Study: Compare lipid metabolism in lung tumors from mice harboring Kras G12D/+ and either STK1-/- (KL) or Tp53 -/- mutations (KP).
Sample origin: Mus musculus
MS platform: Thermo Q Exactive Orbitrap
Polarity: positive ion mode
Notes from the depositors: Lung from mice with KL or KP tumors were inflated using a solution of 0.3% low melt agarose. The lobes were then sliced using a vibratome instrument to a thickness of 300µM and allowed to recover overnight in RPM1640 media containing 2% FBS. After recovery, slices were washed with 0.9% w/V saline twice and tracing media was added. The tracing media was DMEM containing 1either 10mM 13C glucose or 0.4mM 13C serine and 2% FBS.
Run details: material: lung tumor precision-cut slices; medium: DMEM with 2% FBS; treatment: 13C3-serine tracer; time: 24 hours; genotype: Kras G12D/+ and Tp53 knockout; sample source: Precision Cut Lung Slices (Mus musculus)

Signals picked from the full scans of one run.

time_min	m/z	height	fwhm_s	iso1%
8.77	530.358	9.2e5	6	24
8.78	565.400	4.0e6	6	29
8.78	508.376	3.8e6	5	29
8.79	542.412	7.4e5	5	-
8.79	551.392	6.2e5	5	28
8.80	628.195	1.2e6	4	45
8.80	538.387	6.9e5	6	30
8.80	511.283	5.9e5	6	30
8.82	510.392	1.8e6	6	31
8.83	668.634	1.5e6	31	-
8.87	669.638	7.5e5	31	27
8.88	501.371	2.7e6	6	31
8.88	523.353	1.2e6	6	24
8.93	654.330	5.9e5	5	33
8.95	851.646	1.1e6	5	54
8.96	869.612	6.8e5	6	50
8.96	611.498	2.1e6	6	63
8.97	595.503	2.5e6	6	40
8.97	845.568	1.2e6	5	61
8.97	646.406	5.8e5	6	33
8.98	587.475	1.8e6	6	40
9.09	925.520	9.8e5	6	48
9.09	947.502	6.2e5	5	48
9.15	668.634	1.4e6	10	-
9.15	655.585	7.2e5	4	40
9.17	760.516	8.8e5	3	40
9.18	755.560	1.3e6	5	49
9.18	738.533	7.1e5	5	44
9.23	1123.852	1.1e6	4	67
9.23	629.509	1.0e6	6	37
9.24	845.568	8.8e5	6	66
9.24	791.561	6.9e5	14	23
9.24	613.514	5.8e5	4	40
9.24	869.612	5.7e5	7	64
9.25	552.402	3.1e6	5	30
9.26	790.558	1.1e6	16	-
9.26	532.435	5.9e5	7	31
9.27	595.504	2.0e6	6	38
9.29	635.496	3.7e6	4	34
9.29	601.491	1.8e6	5	32
